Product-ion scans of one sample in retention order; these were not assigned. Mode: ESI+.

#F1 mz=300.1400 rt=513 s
[283.306,100]
[282.328,94]
[168.020,42]
[240.152,18]
[245.124,9]
[152.104,9]
[273.192,9]
[264.226,9]
[265.269,7]
[272.288,7]
[125.115,6]
[258.087,6]
[115.090,6]
[218.241,5]
[81.090,5]
[126.154,5]
[193.944,4]
[255.098,4]
[95.059,4]
[188.080,3]
[201.126,3]
[164.923,3]
[137.061,3]
[110.055,3]
[123.102,2]
[113.027,2]
[110.906,2]
[107.130,2]

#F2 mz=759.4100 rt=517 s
[401.208,100]
[701.357,56]
[184.073,19]
[245.094,9]
[283.263,5]
[241.062,5]
[371.200,5]
[301.157,3]
[645.297,2]

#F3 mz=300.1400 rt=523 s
[282.171,100]
[283.198,69]
[265.182,31]
[268.289,23]
[243.267,19]
[205.244,15]
[264.162,15]
[266.081,14]
[255.221,13]
[269.032,13]
[128.025,12]
[254.183,12]
[267.004,12]
[164.066,10]
[163.127,9]
[122.106,9]
[131.057,8]
[226.199,8]
[212.069,8]
[272.198,7]
[97.082,7]
[169.047,7]
[194.075,6]
[135.128,6]
[237.003,6]
[198.169,6]
[95.085,6]
[235.279,5]

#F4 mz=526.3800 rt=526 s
[184.073,100]
[185.077,42]
[186.078,27]
[526.379,10]
[508.367,5]
[104.107,4]
[470.120,3]

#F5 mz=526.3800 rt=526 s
[508.374,100]
[184.035,73]
[185.055,32]
[186.028,23]
[507.536,7]
[509.371,6]
[470.132,4]
[506.362,3]

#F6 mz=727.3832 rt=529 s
[669.337,100]
[709.493,46]
[642.431,40]
[695.757,22]
[597.444,21]
[629.460,18]
[671.402,17]
[664.423,15]
[639.447,12]
[653.181,12]
[691.374,11]
[607.402,11]
[537.330,10]
[667.332,10]
[683.339,9]
[499.287,9]
[525.671,8]
[453.489,8]
[569.485,8]
[230.194,8]
[658.553,7]
[611.446,7]
[668.422,7]
[344.242,7]
[684.266,7]
[385.224,6]
[640.251,6]
[656.344,6]

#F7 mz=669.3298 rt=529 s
[369.182,100]
[613.268,96]
[557.206,53]
[669.331,45]
[313.120,30]
[181.026,18]
[283.109,12]
[245.094,8]
[501.143,4]
[383.198,4]
[189.031,3]
[227.047,3]
[339.172,3]
[353.187,2]

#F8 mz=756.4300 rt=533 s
[669.396,100]
[613.347,22]
[671.312,18]
[713.556,12]
[658.385,11]
[738.456,9]
[699.466,8]
[739.365,6]
[670.315,5]
[662.619,4]
[711.508,4]
[696.306,4]
[737.396,4]
[551.610,4]
[712.896,4]
[620.461,3]
[538.405,3]
[584.067,3]
[724.646,3]
[710.635,3]
[697.450,3]
[600.045,2]
[664.510,2]
[693.516,2]
[270.174,2]
[579.849,2]
[537.457,2]
[633.131,2]

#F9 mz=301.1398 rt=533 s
[301.136,100]
[240.280,99]
[283.277,52]
[284.330,45]
[244.761,4]
[177.091,4]
[265.139,3]
[171.004,3]
[272.285,3]
[113.053,3]
[243.076,3]
[223.275,2]
[266.176,2]
[123.167,2]

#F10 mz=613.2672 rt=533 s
[313.120,100]
[557.206,84]
[613.268,40]
[369.183,28]
[283.109,13]
[245.094,9]
[501.144,8]
[181.026,7]
[227.047,5]
[189.031,5]
[297.125,3]
[327.135,3]
[239.047,2]

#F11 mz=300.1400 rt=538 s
[283.232,100]
[282.221,21]
[240.040,10]
[111.040,6]
[230.204,5]
[264.315,4]
[196.181,3]
[114.011,3]
[168.051,2]
[254.745,2]
[179.070,2]
[271.301,2]
[171.120,2]

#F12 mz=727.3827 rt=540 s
[669.330,100]
[642.386,53]
[327.280,35]
[667.408,24]
[611.444,22]
[683.824,18]
[709.765,18]
[708.843,17]
[411.341,16]
[637.288,15]
[715.746,13]
[653.419,11]
[435.272,11]
[541.294,11]
[710.524,10]
[547.398,10]
[437.278,10]
[629.301,9]
[597.426,9]
[639.531,9]
[631.687,9]
[469.386,9]
[695.263,9]
[509.412,8]
[677.567,8]
[444.174,8]
[534.441,8]
[585.323,8]

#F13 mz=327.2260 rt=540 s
[309.265,100]
[251.171,71]
[267.329,48]
[253.179,47]
[132.924,43]
[123.142,35]
[285.232,33]
[136.992,31]
[291.162,26]
[197.104,22]
[239.081,21]
[310.384,20]
[281.231,19]
[221.125,19]
[283.206,18]
[237.182,18]
[195.131,16]
[177.079,15]
[269.193,15]
[213.182,14]
[205.184,13]
[243.203,13]
[138.844,13]
[179.123,12]
[125.169,12]
[89.124,11]
[227.044,11]
[203.064,10]

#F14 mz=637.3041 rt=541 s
[581.241,100]
[525.178,35]
[393.086,16]
[637.299,15]
[337.023,7]
[469.116,4]
[353.187,4]

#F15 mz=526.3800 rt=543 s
[184.073,100]
[104.107,43]
[185.077,38]
[526.377,31]
[186.077,26]
[105.110,13]
[508.366,13]
[343.311,2]
[507.363,2]

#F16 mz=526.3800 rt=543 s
[508.316,100]
[507.342,28]
[184.022,20]
[185.020,9]
[186.046,6]
[506.297,4]

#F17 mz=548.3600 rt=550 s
[489.285,100]
[104.107,32]
[488.282,22]
[105.110,12]
[548.359,8]
[146.982,6]
[343.311,3]

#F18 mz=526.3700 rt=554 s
[184.073,100]
[104.107,43]
[185.077,39]
[526.377,33]
[186.078,27]
[105.110,15]
[508.366,12]
[343.310,2]

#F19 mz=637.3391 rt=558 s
[637.343,100]
[353.188,95]
[581.292,71]
[581.221,44]
[525.167,20]
[525.230,18]
[165.031,13]
[393.086,12]
[297.125,11]
[241.062,6]
[337.023,4]
[469.114,3]
[229.099,2]

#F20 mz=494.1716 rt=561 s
[476.375,100]
[477.343,45]
[475.669,20]
[434.420,19]
[445.161,16]
[327.311,16]
[458.524,15]
[409.233,14]
[416.411,14]
[485.506,12]
[437.043,10]
[420.400,10]
[436.326,9]
[375.919,8]
[281.118,8]
[462.357,7]
[459.242,6]
[431.240,6]
[435.505,6]
[456.356,6]
[325.282,5]
[449.454,5]
[278.280,5]
[393.234,5]
[295.307,4]
[448.310,4]
[358.988,4]
[367.228,4]

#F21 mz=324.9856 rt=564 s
[307.183,100]
[265.222,46]
[306.222,24]
[279.288,16]
[123.010,14]
[267.194,13]
[165.056,13]
[179.148,13]
[266.104,12]
[177.200,12]
[293.190,9]
[308.345,9]
[254.949,9]
[297.225,9]
[207.101,9]
[208.990,8]
[247.218,8]
[228.220,8]
[264.187,8]
[296.321,7]
[197.128,7]
[115.061,7]
[249.150,7]
[291.079,6]
[234.866,6]
[227.267,6]
[301.725,6]
[290.130,6]

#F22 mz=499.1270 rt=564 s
[482.252,100]
[481.369,22]
[480.315,13]
[439.210,10]
[425.293,5]
[369.280,4]
[466.822,4]
[408.839,4]
[279.340,4]
[327.186,3]
[441.252,3]
[266.962,3]
[367.250,3]
[410.328,2]
[289.303,2]
[291.157,2]
[309.181,2]
[311.106,2]
[387.188,2]

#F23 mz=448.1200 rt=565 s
[344.015,100]
[362.026,78]
[343.015,49]
[149.045,37]
[361.025,30]
[342.018,27]
[360.029,14]
[133.086,12]
[328.834,11]
[151.041,11]
[150.043,10]
[327.986,10]
[147.065,10]
[432.089,8]
[326.984,6]
[123.116,4]
[208.033,4]
[225.060,4]
[177.112,4]
[226.044,4]
[225.046,4]
[227.040,4]
[118.005,4]
[322.959,4]
[171.190,3]
[313.023,3]
[103.019,3]

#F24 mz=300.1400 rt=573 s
[282.287,100]
[283.216,79]
[264.286,33]
[212.152,33]
[168.079,20]
[240.277,19]
[241.268,15]
[116.083,14]
[152.033,14]
[125.072,13]
[236.165,12]
[171.176,12]
[242.104,12]
[177.208,11]
[165.182,11]
[166.111,9]
[229.156,8]
[248.040,7]
[169.018,6]
[198.118,5]
[180.061,4]
[113.990,4]
[167.109,4]
[215.201,4]
[257.237,4]
[136.181,4]
[253.227,3]
[199.149,3]

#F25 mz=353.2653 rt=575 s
[353.269,100]
[335.262,17]
[230.184,12]
[317.260,12]
[123.064,7]
[151.096,7]
[193.172,7]
[109.085,5]
[283.154,5]
[191.027,5]
[137.071,4]
[265.169,4]
[221.199,4]
[307.350,3]
[125.037,3]
[336.247,3]
[165.143,3]
[111.089,3]
[279.194,2]
[223.155,2]
[173.207,2]
[83.078,2]
[295.285,2]
[291.250,2]
[309.382,2]
[293.281,2]
[95.052,2]
[239.178,1]

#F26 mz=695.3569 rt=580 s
[677.380,100]
[610.100,63]
[637.357,63]
[676.518,63]
[635.349,53]
[453.180,41]
[631.846,39]
[678.444,38]
[509.144,28]
[621.273,27]
[597.342,27]
[364.951,24]
[605.401,23]
[608.523,21]
[611.038,19]
[559.022,18]
[470.958,15]
[393.299,15]
[663.301,14]
[507.244,14]
[505.347,14]
[537.237,14]
[629.133,13]
[660.451,13]
[547.313,13]
[668.295,12]
[636.351,12]
[639.403,12]

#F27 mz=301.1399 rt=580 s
[240.249,100]
[282.996,20]
[241.049,10]
[284.178,7]
[245.123,7]
[203.135,6]
[197.140,6]
[200.118,5]
[170.923,5]
[227.210,4]
[151.068,4]
[109.018,4]
[265.140,4]
[255.047,3]
[237.117,3]
[231.294,3]
[187.119,3]
[213.169,3]

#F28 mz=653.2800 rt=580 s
[597.220,100]
[653.282,79]
[541.157,33]
[329.097,8]
[409.063,7]
[369.183,4]
[385.159,4]

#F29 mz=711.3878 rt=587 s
[369.182,100]
[447.170,30]
[653.341,6]
[181.027,5]
[621.306,4]
[597.270,3]
[571.014,3]
[145.890,2]
[335.210,2]
[339.366,2]
[528.419,2]

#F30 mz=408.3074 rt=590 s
[221.123,100]
[250.155,99]
[266.190,74]
[362.302,70]
[334.237,59]
[390.290,52]
[391.321,22]
[249.155,21]
[222.145,21]
[220.073,19]
[406.328,16]
[248.314,12]
[294.344,12]
[137.065,10]
[348.127,7]
[399.800,6]
[372.248,6]
[192.155,5]
[349.196,5]
[337.370,5]
[255.120,5]
[251.285,4]
[364.330,4]
[389.361,4]
[363.259,4]
[278.214,3]
[205.122,3]
[322.963,3]

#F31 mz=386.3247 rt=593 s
[368.279,100]
[369.080,93]
[297.307,66]
[325.369,42]
[146.074,35]
[256.209,28]
[351.237,26]
[330.204,25]
[322.895,22]
[148.077,20]
[324.206,20]
[328.327,15]
[342.002,15]
[329.168,15]
[380.685,14]
[341.175,14]
[301.100,14]
[257.284,14]
[326.385,13]
[340.217,13]
[283.251,11]
[288.244,11]
[147.099,10]
[241.218,10]
[255.120,10]
[358.367,9]
[224.090,9]
[138.112,9]

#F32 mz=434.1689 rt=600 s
[385.077,100]
[237.065,26]
[416.978,26]

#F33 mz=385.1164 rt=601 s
[163.060,100]
[281.051,26]
[181.071,18]
[146.092,16]
[299.062,16]
[149.045,11]
[237.079,5]
[297.046,5]
[385.117,4]
[147.066,3]

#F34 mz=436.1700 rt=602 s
[239.076,100]
[237.079,88]
[238.080,31]
[163.060,16]
[165.057,8]
[387.115,4]
[283.049,2]
[181.070,2]

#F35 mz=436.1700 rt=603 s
[386.984,100]
[418.851,28]
[239.023,15]
[237.016,11]
[237.986,5]
[417.156,2]

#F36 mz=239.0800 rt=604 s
[221.207,100]
[133.003,44]
[122.921,26]
[181.073,24]
[179.092,22]
[140.108,10]
[195.202,9]
[175.143,9]
[222.214,9]
[89.082,8]
[193.028,8]
[136.921,7]
[183.166,6]
[197.113,5]
[224.169,5]
[211.113,5]
[178.216,3]
[124.980,3]
[161.071,3]

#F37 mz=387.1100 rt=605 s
[163.060,100]
[165.057,51]
[283.048,27]
[301.059,17]
[181.071,17]
[164.060,13]
[149.045,11]
[281.051,8]
[183.067,8]
[387.115,7]
[151.041,6]
[299.041,5]
[299.066,4]
[282.052,4]
[237.080,3]
[239.075,3]
[182.070,3]
[147.065,2]
[300.062,2]

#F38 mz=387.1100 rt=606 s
[162.954,100]
[164.959,68]
[163.939,29]
[180.878,6]
[283.076,5]
[182.983,4]
[182.047,3]

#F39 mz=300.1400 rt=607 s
[282.203,100]
[283.117,81]
[255.136,51]
[265.088,36]
[124.968,28]
[141.073,26]
[240.047,26]
[225.209,20]
[168.072,18]
[212.108,15]
[283.998,13]
[241.074,13]
[256.172,12]
[285.153,12]
[225.934,11]
[112.051,11]
[258.058,11]
[188.186,10]
[152.039,9]
[254.099,8]
[241.724,8]
[153.961,7]
[183.031,7]
[185.041,6]
[187.170,6]
[227.989,6]
[106.134,6]
[113.022,6]

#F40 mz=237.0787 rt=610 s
[219.119,100]
[179.207,23]
[178.112,21]
[140.095,19]
[191.132,19]
[104.931,13]
[123.053,8]
[220.114,6]
[104.088,5]
[139.120,4]
[209.262,4]
[109.117,3]
[137.150,3]

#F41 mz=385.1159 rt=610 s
[163.060,100]
[281.051,24]
[181.071,18]
[299.061,16]
[149.045,11]
[297.045,5]
[237.079,4]
[385.117,4]
[147.065,2]

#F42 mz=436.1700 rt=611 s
[239.076,100]
[237.079,90]
[238.080,29]
[163.060,14]
[170.092,4]
[354.280,4]
[204.207,4]
[384.450,4]
[387.115,4]
[139.954,4]
[97.066,4]
[279.135,3]
[321.309,3]

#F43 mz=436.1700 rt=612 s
[387.027,100]
[419.177,23]
[238.972,18]
[418.323,15]
[237.086,12]
[417.276,6]
[385.797,4]
[238.049,4]
[377.120,2]

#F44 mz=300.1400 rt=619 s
[283.183,100]
[282.071,34]
[254.141,33]
[240.261,18]
[241.127,17]
[124.956,13]
[110.982,12]
[181.153,9]
[264.257,9]
[140.020,9]
[148.150,9]
[115.119,8]
[226.104,8]
[258.147,8]
[203.159,8]
[182.051,6]
[124.021,6]
[270.268,6]
[122.101,6]
[138.102,5]
[242.776,4]
[227.092,4]
[242.151,4]
[269.124,4]
[255.196,3]
[152.041,3]
[162.114,3]
[276.871,3]

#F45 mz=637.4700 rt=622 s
[581.243,100]
[133.086,46]
[525.179,23]
[177.112,19]
[393.086,8]
[102.067,6]
[124.081,5]
[221.139,5]
[117.091,4]
[131.070,4]
[199.125,2]
[155.099,2]

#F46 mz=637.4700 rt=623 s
[628.925,100]
[581.143,75]
[502.768,18]
[606.988,5]
[584.771,5]
[620.361,5]
[377.787,4]
[494.109,4]
[355.665,4]
[341.233,3]
[385.255,3]
[221.071,3]
[399.726,3]
[525.194,2]
[619.231,2]

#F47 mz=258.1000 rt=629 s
[241.073,100]
[240.152,77]
[222.147,15]
[153.155,15]
[244.219,12]
[213.196,11]
[172.010,11]
[181.943,11]
[184.997,10]
[225.776,9]
[199.099,8]
[162.969,8]
[239.038,8]
[216.794,8]
[223.175,7]
[242.018,6]
[200.106,6]
[166.098,6]
[198.052,6]
[81.087,6]
[140.094,5]
[138.048,4]
[212.029,4]
[184.022,4]
[100.140,4]
[104.114,4]
[127.970,4]
[177.127,4]

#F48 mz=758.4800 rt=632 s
[184.073,100]
[575.427,77]
[699.420,51]
[505.232,15]
[374.206,14]
[699.918,10]
[429.092,7]
[355.070,7]
[415.035,7]
[407.256,7]
[299.056,5]
[728.913,5]
[385.277,4]
[680.416,4]
[657.983,4]
[357.241,4]
[246.996,4]
[187.071,4]
[501.045,4]
[633.591,4]
[755.227,4]
[543.402,4]
[510.568,4]
[589.461,4]
[214.198,3]
[143.039,3]
[220.847,3]
[94.120,3]

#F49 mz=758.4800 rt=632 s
[699.388,100]
[505.146,27]
[700.809,9]
[280.956,8]
[503.077,8]
[183.968,7]
[374.254,6]
[429.001,6]
[740.642,6]
[673.092,5]
[702.487,3]
[504.350,3]
[739.065,3]
[575.469,3]
[617.503,2]
[741.607,2]
[726.675,2]
[714.419,2]

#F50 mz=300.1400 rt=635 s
[283.210,100]
[282.254,98]
[242.883,44]
[264.156,39]
[168.087,35]
[207.160,21]
[152.996,18]
[283.855,17]
[124.011,17]
[268.098,17]
[167.037,16]
[169.206,15]
[136.946,11]
[245.028,10]
[237.248,9]
[226.217,7]
[224.082,6]
[106.131,5]
[257.240,5]
[199.232,5]
[151.103,5]
[196.139,4]
[253.138,3]
[171.123,3]
[212.254,3]
[228.047,2]
[258.072,2]

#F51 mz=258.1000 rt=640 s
[241.117,100]
[240.256,90]
[223.216,27]
[197.889,25]
[216.121,19]
[149.917,17]
[151.076,15]
[130.131,12]
[110.998,12]
[183.063,12]
[238.953,9]
[106.144,8]
[205.190,8]
[200.182,8]
[202.196,8]
[184.116,7]
[113.004,6]
[214.179,6]
[168.012,6]
[185.953,5]
[176.093,5]
[125.108,5]
[209.978,3]
[98.015,3]
[124.144,3]
[110.072,3]
[164.949,2]
[180.094,2]

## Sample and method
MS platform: LTQ Velos ETD
Method: LC-MS/MS lipidomics positive mode
Run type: pooled QC
Dataset: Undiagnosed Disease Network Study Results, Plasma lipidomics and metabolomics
